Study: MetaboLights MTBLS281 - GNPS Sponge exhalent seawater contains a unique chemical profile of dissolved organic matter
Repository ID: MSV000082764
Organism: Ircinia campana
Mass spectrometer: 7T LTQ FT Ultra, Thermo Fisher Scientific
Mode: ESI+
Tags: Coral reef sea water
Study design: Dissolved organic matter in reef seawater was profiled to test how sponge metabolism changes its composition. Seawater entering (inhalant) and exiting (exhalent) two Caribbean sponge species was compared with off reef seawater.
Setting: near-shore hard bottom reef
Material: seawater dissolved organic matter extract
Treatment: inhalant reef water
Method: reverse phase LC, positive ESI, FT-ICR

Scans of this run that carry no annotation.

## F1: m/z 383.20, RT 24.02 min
267.179 31.1
281.217 14.6
327.122 100.0
355.246 4.6
365.069 13.6

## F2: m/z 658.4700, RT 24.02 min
227.185 66.6
391.140 7.8
415.314 7.4
447.084 5.6
480.330 5.5
498.206 6.1
531.281 7.2
615.823 5.9
640.274 18.1
641.236 100.0

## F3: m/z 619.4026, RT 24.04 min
210.213 4.8
391.933 8.2
419.184 100.0
420.332 14.5
434.329 6.1
452.887 5.4
520.272 5.5
531.343 12.4
551.170 4.7
575.821 6.0
583.499 5.1
601.200 20.9

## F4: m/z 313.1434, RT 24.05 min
90.932 11.1
149.031 39.0
204.887 100.0
239.065 4.8
270.838 6.1
277.202 6.6
295.102 39.1
295.982 4.4

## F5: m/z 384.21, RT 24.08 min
267.064 12.8
268.047 15.0
281.040 5.6
282.026 12.7
327.164 32.6
328.117 100.0
366.175 13.2

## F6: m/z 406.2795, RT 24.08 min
259.010 12.0
360.426 11.2
360.998 100.0
388.142 5.5

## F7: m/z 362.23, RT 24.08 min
185.037 7.3
186.000 9.5
259.025 60.8
260.012 100.0
286.870 7.8
287.695 25.2
316.185 5.3
344.122 10.8

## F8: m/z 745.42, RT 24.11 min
383.294 31.5
384.249 100.0
385.251 53.1
388.219 4.1
486.951 8.9
550.474 5.0
589.616 5.0
603.654 4.7
701.163 10.4
709.446 9.1

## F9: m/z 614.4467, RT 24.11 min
227.260 100.0
253.036 8.0
429.225 8.8
436.059 4.5
450.322 5.1
506.834 5.6
515.687 5.9
524.430 5.0
534.134 8.8
552.091 4.1
557.105 4.7
560.116 5.2
570.311 13.5
571.407 13.7
578.558 16.7
585.764 5.6
595.956 20.1
596.534 4.8
597.148 91.8
597.713 12.0

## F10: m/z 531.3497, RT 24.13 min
270.183 4.1
306.926 5.0
331.114 100.0
331.857 4.9
403.178 8.6
443.196 7.3
469.249 6.9
485.064 15.1
492.322 4.0
513.253 12.6
514.188 7.8

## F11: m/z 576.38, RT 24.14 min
331.342 1.4
358.404 1.0
375.299 14.2
376.316 1.6
487.141 1.4
529.989 1.3
531.182 1.9
532.274 1.3
540.422 2.6
557.873 3.1
558.559 1.1
559.110 1.6
566.816 1.2
567.827 1.0
576.379 100.0

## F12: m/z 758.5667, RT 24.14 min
282.040 8.4
329.231 14.2
443.365 23.2
480.306 27.6
502.949 11.0
595.620 17.6
614.117 13.9
617.296 14.3
634.130 18.1
635.130 9.9
663.275 55.4
670.581 49.1
694.797 15.3
696.374 23.6
699.284 14.9
700.625 22.5
701.534 80.3
712.257 29.4
714.612 17.2
715.789 20.6
720.116 10.8
721.003 29.5
722.287 20.9
730.548 46.2
740.309 100.0
741.252 54.6

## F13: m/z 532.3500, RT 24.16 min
193.067 7.2
219.022 6.0
245.872 5.4
293.240 6.6
298.061 6.8
305.306 8.0
319.308 8.7
320.367 6.3
325.200 5.6
331.157 95.7
332.283 100.0
333.232 9.6
357.346 10.8
373.238 8.6
392.331 14.9
404.226 7.1
417.293 14.0
418.046 9.5
421.326 21.1
439.315 9.1
450.980 9.2
452.225 8.5
454.068 10.8
461.178 10.9
472.165 5.6
487.063 9.3
488.260 23.5
489.188 15.5
491.169 7.6
497.205 5.6
500.262 7.8
500.972 8.6
504.427 9.4
514.253 85.5
515.277 41.3
524.245 7.9

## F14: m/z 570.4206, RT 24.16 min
227.145 100.0
231.950 4.5
327.037 4.4
350.062 6.6
396.434 5.0
405.129 6.2
412.163 5.4
442.394 6.0
443.182 5.7
447.121 7.3
465.154 4.1
490.022 6.1
498.121 6.3
507.006 9.8
509.097 10.4
514.481 6.5
526.159 6.2
530.221 5.4
534.334 10.4
539.021 11.0
540.145 8.6
552.124 46.7
553.106 87.6
553.719 8.6

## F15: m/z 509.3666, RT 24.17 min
227.092 100.0
310.108 4.2
358.975 4.1
410.302 5.3
465.151 11.0
473.075 4.2
491.010 24.4

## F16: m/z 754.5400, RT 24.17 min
334.056 6.3
361.064 5.7
378.349 4.2
418.469 4.9
439.217 4.1
475.093 6.4
571.584 21.9
635.335 4.7
665.350 6.5
680.920 4.2
684.194 8.3
691.134 6.3
695.339 100.0
719.097 6.6
736.095 26.7
736.899 14.2

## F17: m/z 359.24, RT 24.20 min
176.160 6.4
203.184 4.1
229.194 4.1
281.210 4.5
299.203 4.7
309.239 5.2
313.208 22.1
314.323 5.9
316.168 9.8
323.042 15.7
327.245 5.0
331.218 9.3
332.153 6.3
341.220 100.0
342.109 18.8
343.205 4.6

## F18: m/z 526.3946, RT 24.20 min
227.254 60.7
254.117 6.8
312.059 4.4
359.237 8.6
366.173 8.1
399.055 5.4
447.198 4.2
467.240 8.4
469.429 5.6
483.422 9.7
489.970 4.1
491.194 7.4
494.379 4.1
499.282 4.2
508.294 24.1
509.220 100.0
518.357 5.8

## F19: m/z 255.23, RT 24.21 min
81.014 13.7
92.902 5.8
95.027 20.0
96.951 4.6
109.146 10.7
111.086 5.3
121.024 5.4
135.063 19.5
136.970 6.1
149.129 9.1
163.085 15.6
170.973 8.8
172.168 4.6
173.061 9.4
178.195 5.1
183.213 9.1
191.216 5.9
194.125 5.0
195.045 14.8
196.210 11.9
196.812 7.2
198.155 12.6
199.098 30.6
200.967 4.7
209.018 14.7
210.040 4.9
211.180 22.7
212.158 6.3
213.011 23.1
219.178 35.2
223.227 12.3
227.203 20.5
228.044 11.4
237.033 100.0
238.069 44.8
240.305 8.5

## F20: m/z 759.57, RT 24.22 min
275.257 33.4
336.292 24.2
361.880 11.9
371.366 22.8
388.334 18.7
410.385 63.4
486.359 22.9
591.250 7.8
598.249 53.9
631.057 62.8
636.086 43.5
639.744 40.1
680.167 6.4
697.083 6.5
699.222 65.4
700.267 53.0
701.259 74.5
705.526 18.0
712.077 81.3
718.286 22.0
723.187 48.2
724.374 19.6
732.067 91.3
741.208 17.4
741.782 28.0
742.477 85.6
750.082 100.0

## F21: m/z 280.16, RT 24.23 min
148.931 28.2
149.966 34.5
204.916 35.8
205.827 100.0
220.039 7.7
234.099 7.8
236.113 4.2
237.949 4.6
239.115 5.2
245.229 6.2
252.071 17.6
262.037 40.4
263.196 20.7

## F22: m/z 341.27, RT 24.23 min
135.986 4.1
158.178 4.5
173.141 10.8
174.119 4.3
197.208 9.9
199.201 4.6
200.141 4.3
213.175 10.7
220.905 8.0
241.085 4.2
248.998 4.7
255.057 5.1
259.073 4.4
260.931 6.6
281.292 26.4
282.184 14.4
285.231 22.3
293.231 4.1
295.178 17.1
296.131 5.1
297.294 11.5
298.040 13.1
299.303 8.4
305.310 5.7
313.332 18.7
314.212 14.0
323.141 100.0
324.215 42.8
326.226 15.0

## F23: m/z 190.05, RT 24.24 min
95.985 3.2
124.062 3.2
144.026 7.0
146.043 6.0
148.100 5.3
149.055 78.4
160.121 3.5
160.983 9.7
162.117 8.3
171.973 23.5
173.102 7.6
175.090 3.6
190.048 100.0

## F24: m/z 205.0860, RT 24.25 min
127.003 8.3
148.964 100.0
163.126 11.4
163.950 7.7
177.019 6.7
187.000 31.8

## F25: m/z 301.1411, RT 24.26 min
150.851 5.6
161.030 5.7
173.065 4.8
180.159 4.2
185.082 13.0
202.080 10.0
208.971 6.3
226.158 9.0
227.164 9.6
232.987 8.4
237.112 7.5
239.215 10.0
240.170 4.2
241.207 7.3
245.141 9.4
253.166 4.5
255.252 10.8
257.113 18.7
259.145 14.5
260.031 8.6
265.109 6.4
271.310 11.7
272.116 14.0
273.276 5.2
282.270 13.6
283.126 100.0
284.064 10.4

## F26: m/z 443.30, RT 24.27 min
186.855 5.8
214.997 4.8
217.166 13.9
221.246 4.8
225.183 4.8
278.003 7.2
289.145 4.9
290.222 8.5
290.978 9.1
298.081 8.0
316.057 7.4
329.062 5.3
332.998 6.3
334.715 7.6
341.090 9.7
357.404 6.0
358.145 4.6
359.337 5.4
365.199 14.3
382.276 13.6
384.185 7.1
385.268 6.4
386.265 6.3
397.251 9.6
398.301 14.6
399.207 17.0
400.386 8.2
404.324 5.7
407.207 11.2
408.133 5.4
416.141 6.1
416.701 6.9
424.233 4.8
425.139 100.0
426.350 26.9
434.902 6.3

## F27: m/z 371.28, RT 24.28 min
127.900 10.4
145.010 11.2
161.970 6.9
185.189 6.7
218.010 7.3
221.143 10.8
229.227 6.0
254.798 6.4
256.157 6.2
259.155 9.1
267.279 8.1
287.952 21.7
293.060 13.2
295.340 9.7
297.273 11.2
299.130 7.8
301.223 8.2
309.227 7.9
311.263 7.3
312.123 27.8
315.160 15.7
316.235 8.5
325.283 32.5
326.279 19.2
327.394 26.4
328.194 17.4
330.129 8.8
335.971 9.3
341.152 17.7
342.326 7.3
343.287 19.0
352.297 8.3
353.085 100.0
354.237 40.0
354.875 7.5
361.652 7.6

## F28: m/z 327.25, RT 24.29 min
123.114 6.2
159.986 4.7
175.102 5.4
215.151 9.6
227.190 9.5
243.078 4.7
245.265 6.3
253.030 12.1
267.246 5.2
268.131 10.1
272.038 4.1
281.163 12.0
282.051 10.9
283.224 13.2
285.216 5.7
287.053 7.2
291.086 17.3
295.302 11.5
299.175 11.0
309.080 100.0
310.318 13.6

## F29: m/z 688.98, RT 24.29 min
276.119 15.6
290.027 7.3
300.795 10.5
316.338 19.1
341.372 9.0
346.098 15.2
380.462 8.7
381.280 10.0
387.162 8.5
396.124 4.6
400.123 8.4
417.130 6.8
422.721 4.6
423.222 18.3
441.914 17.6
456.107 5.4
478.912 22.9
504.288 8.4
514.956 6.8
531.208 7.6
544.052 18.5
561.785 5.0
625.380 7.8
625.920 13.0
629.203 9.7
631.999 7.9
643.115 28.5
644.758 14.4
645.358 6.8
653.565 30.6
668.964 31.2
670.114 100.0
670.907 60.1

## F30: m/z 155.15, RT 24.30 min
72.981 100.0
95.127 4.1
108.972 4.7
123.090 4.3
127.018 4.9
136.946 21.8
137.907 8.0

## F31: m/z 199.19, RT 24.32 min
59.965 4.8
81.081 11.7
83.117 14.8
95.072 5.9
95.977 8.0
97.106 10.3
108.072 8.5
114.099 7.0
115.142 6.8
122.021 8.1
124.911 6.6
136.166 7.4
138.168 4.7
139.147 14.9
140.035 9.1
152.938 7.3
157.174 15.9
163.194 22.5
171.218 13.9
180.998 100.0
181.882 13.1
184.201 10.3

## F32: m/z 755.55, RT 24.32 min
351.012 14.8
397.017 8.3
450.293 5.1
458.810 13.4
467.156 8.4
499.121 7.8
551.329 12.4
572.627 4.2
589.195 7.9
616.898 13.2
691.333 15.3
695.212 5.0
696.422 100.0
710.758 7.9
713.451 7.0
736.540 7.8
737.249 35.5
737.957 41.6

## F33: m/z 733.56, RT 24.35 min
309.196 22.9
347.210 17.5
361.417 5.2
385.081 26.2
396.216 51.1
405.216 12.5
414.230 33.3
430.070 36.1
463.303 7.9
478.374 23.2
545.604 39.1
548.142 8.9
551.333 5.1
571.286 17.5
585.374 19.7
588.327 27.8
595.083 7.1
604.445 15.0
608.859 12.1
610.580 18.3
613.327 17.8
633.134 9.0
635.037 19.3
650.661 16.5
651.884 42.7
661.637 10.2
662.541 24.0
688.115 13.0
689.193 34.0
714.883 100.0
715.732 69.3

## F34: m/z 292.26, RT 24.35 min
123.028 4.7
192.092 5.7
219.211 100.0
232.157 4.8
248.100 5.8
256.265 4.5
264.058 4.1
265.116 6.4
274.068 19.8
275.143 13.6

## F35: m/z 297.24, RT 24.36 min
183.150 11.6
237.081 6.0
238.045 4.5
239.214 6.8
253.174 4.7
255.096 7.0
256.280 4.1
264.994 4.5
269.209 7.3
270.127 5.8
279.129 100.0
280.108 14.9

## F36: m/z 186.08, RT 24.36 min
125.974 14.9
138.008 5.4
143.984 25.5
158.082 5.1
167.945 100.0
169.121 4.0

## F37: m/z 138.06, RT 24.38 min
93.977 12.8
95.872 100.0
97.027 70.8
108.140 5.5
108.945 11.2
109.926 67.1
120.966 75.8

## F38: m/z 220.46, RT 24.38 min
107.147 5.0
111.997 6.6
123.098 8.9
139.027 8.6
146.019 10.8
147.039 11.2
148.028 5.1
149.903 9.6
160.200 9.9
160.963 35.9
161.876 16.4
162.941 5.7
164.107 9.8
164.950 5.7
174.138 22.0
175.096 15.2
175.934 6.8
177.098 12.3
178.066 49.1
179.051 48.8
183.974 6.8
189.062 9.4
192.142 23.8
193.126 30.0
193.975 5.3
202.083 100.0
203.129 93.5
204.262 41.0
205.113 16.6

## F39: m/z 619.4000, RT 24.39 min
245.229 9.0
273.227 11.9
315.118 8.2
328.198 7.1
368.091 7.9
369.837 7.4
378.951 11.7
387.200 13.8
411.122 8.5
419.137 30.2
451.246 11.0
463.199 6.4
487.432 16.2
501.163 7.5
503.305 22.5
512.265 19.8
519.786 7.4
535.307 16.0
546.129 6.6
551.383 18.5
557.881 15.8
562.397 22.8
564.988 20.5
569.806 12.4
575.384 73.9
576.261 8.1
579.450 13.1
581.266 22.7
582.825 49.0
583.473 22.7
586.642 28.6
592.059 21.7
601.417 100.0
602.009 27.4
602.555 14.7
603.843 14.1

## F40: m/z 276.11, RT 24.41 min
112.064 6.5
124.121 5.0
131.162 4.1
133.115 5.2
138.184 6.7
145.069 8.0
151.834 4.3
157.862 10.1
162.213 5.0
179.178 4.8
183.951 5.1
189.205 17.9
191.939 8.6
194.039 4.5
200.202 7.5
205.230 10.6
206.067 6.9
210.173 6.0
212.137 10.3
214.106 8.9
216.117 4.8
217.100 6.4
218.003 11.5
222.136 4.9
231.123 22.9
232.270 25.8
233.126 7.5
234.201 16.3
235.150 11.6
240.149 14.3
244.147 4.9
246.104 9.9
248.032 11.7
257.264 14.4
258.211 100.0
259.210 28.4
